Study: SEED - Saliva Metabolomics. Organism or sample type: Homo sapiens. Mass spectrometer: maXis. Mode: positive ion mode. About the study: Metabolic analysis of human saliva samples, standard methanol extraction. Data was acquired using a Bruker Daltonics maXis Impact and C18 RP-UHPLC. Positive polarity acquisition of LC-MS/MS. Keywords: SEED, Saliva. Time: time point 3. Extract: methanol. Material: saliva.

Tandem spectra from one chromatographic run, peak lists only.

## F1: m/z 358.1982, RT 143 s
70.065 37
83.060 18
110.071 100
112.086 32
195.111 79
197.102 18
231.124 22
244.129 32
254.158 50
341.185 30

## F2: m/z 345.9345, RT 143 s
70.065 49
84.045 22
110.071 100
115.086 12
127.086 21
167.091 12
175.117 17
185.102 12
255.144 17
335.143 11

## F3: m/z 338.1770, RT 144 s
70.065 44
84.081 26
110.071 100
129.102 43
162.102 22
166.060 23
186.122 30
235.117 38
245.112 57
283.173 18

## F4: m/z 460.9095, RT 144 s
70.065 68
110.071 88
115.086 45
127.086 100
155.081 37
226.117 36
309.190 32
335.145 38
352.197 38
369.223 34

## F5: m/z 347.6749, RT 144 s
70.065 30
84.044 16
110.071 100
115.086 11
127.086 14
129.066 10
175.118 16
212.138 12
237.135 11
255.144 14

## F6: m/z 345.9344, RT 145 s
70.065 43
84.044 12
110.071 100
115.087 10
127.085 25
129.102 13
167.091 14
175.118 13
195.112 11
255.143 11

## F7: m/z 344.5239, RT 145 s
70.065 38
110.070 100
127.087 21
129.101 18
167.091 13
195.111 12
237.134 14
245.114 18
254.158 17
255.145 13

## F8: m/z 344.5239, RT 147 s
70.065 19
84.081 7
93.043 10
110.070 100
127.085 10
129.103 9
136.075 7
152.081 9
195.110 7
231.120 11

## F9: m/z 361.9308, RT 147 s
70.065 13
83.061 8
110.070 100
111.076 7
112.085 7
120.080 15
129.102 13
176.118 12
225.096 8
231.123 14

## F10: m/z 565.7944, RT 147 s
129.101 31
226.117 36
244.127 83
266.111 100
283.136 51
376.203 48
411.234 35
473.258 46
473.758 29
508.283 65

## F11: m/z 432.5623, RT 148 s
70.065 54
110.070 88
129.101 100
186.123 59
210.110 59
245.111 91
274.156 91
283.172 51
288.152 39
419.210 66

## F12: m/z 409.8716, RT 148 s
70.065 44
105.065 40
110.070 60
127.085 72
129.101 81
155.080 66
186.122 53
235.117 62
245.110 100
283.173 69

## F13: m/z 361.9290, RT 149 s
83.060 8
110.070 100
120.079 18
127.085 5
129.101 7
136.074 14
175.116 6
197.099 7
224.114 6
231.121 11

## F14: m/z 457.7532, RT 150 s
70.065 43
98.059 52
126.054 62
129.101 46
186.122 32
195.111 35
244.127 100
283.173 57
312.176 29
380.226 65

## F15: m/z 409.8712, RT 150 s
70.065 57
110.070 100
126.053 25
127.086 81
129.101 75
155.080 50
186.122 55
235.117 52
245.112 99
283.173 60

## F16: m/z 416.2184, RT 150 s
70.065 79
105.066 42
110.071 29
127.085 79
129.101 45
155.080 54
186.121 24
245.111 100
266.111 32
283.175 55

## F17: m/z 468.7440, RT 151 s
70.065 76
98.060 73
110.070 79
126.054 100
127.086 53
155.079 50
244.126 87
323.168 75
371.691 81
420.219 91

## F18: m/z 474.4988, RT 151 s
70.065 69
126.053 25
127.085 100
129.101 55
155.080 80
186.122 27
226.115 33
283.173 31
380.223 31
390.241 25

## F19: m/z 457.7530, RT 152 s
70.065 44
98.059 54
126.054 66
129.102 53
147.075 30
186.121 31
195.111 39
244.126 100
283.173 62
380.225 67

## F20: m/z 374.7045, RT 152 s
70.065 57
127.085 92
147.075 27
185.101 80
194.127 26
195.111 65
237.131 26
244.127 93
254.159 77
341.179 100

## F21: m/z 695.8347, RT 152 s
147.075 15
185.090 6
227.099 6
244.127 100
245.130 12
271.148 11
331.157 17
496.255 5
553.275 9
695.833 10

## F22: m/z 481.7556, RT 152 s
70.066 42
110.070 91
126.054 30
127.086 90
129.101 100
155.080 63
226.118 31
244.126 61
283.174 41
380.224 65

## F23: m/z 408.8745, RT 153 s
70.065 77
110.070 100
115.086 43
127.086 89
155.080 31
185.102 27
213.121 78
226.116 26
254.159 50
335.143 25

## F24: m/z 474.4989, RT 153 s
70.065 47
126.054 27
127.085 100
129.101 67
155.080 78
186.122 26
226.116 34
283.174 30
380.221 30
390.241 37

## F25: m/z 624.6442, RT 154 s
127.086 5
129.101 8
155.079 7
157.095 14
226.117 5
244.127 9
477.985 6
539.999 13
622.020 100
623.024 19

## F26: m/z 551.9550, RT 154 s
70.065 46
127.085 62
129.101 76
155.080 70
157.096 100
186.122 44
226.117 34
244.126 81
283.173 35
380.223 36

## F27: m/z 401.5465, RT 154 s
70.064 62
110.070 48
115.085 27
127.084 90
155.079 30
185.102 100
195.110 53
203.101 40
226.115 22
254.159 58

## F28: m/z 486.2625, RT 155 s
70.065 26
126.054 29
127.085 95
129.101 30
155.080 100
186.122 22
195.110 19
244.126 55
283.173 51
380.224 54

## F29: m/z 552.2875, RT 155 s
70.065 45
127.085 95
129.101 54
155.080 100
157.095 31
186.122 29
226.116 22
244.126 30
283.173 41
380.224 32

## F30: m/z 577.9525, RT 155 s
70.065 23
110.070 18
126.053 18
127.085 100
129.101 23
155.079 75
195.111 18
226.115 33
390.206 17
487.259 16
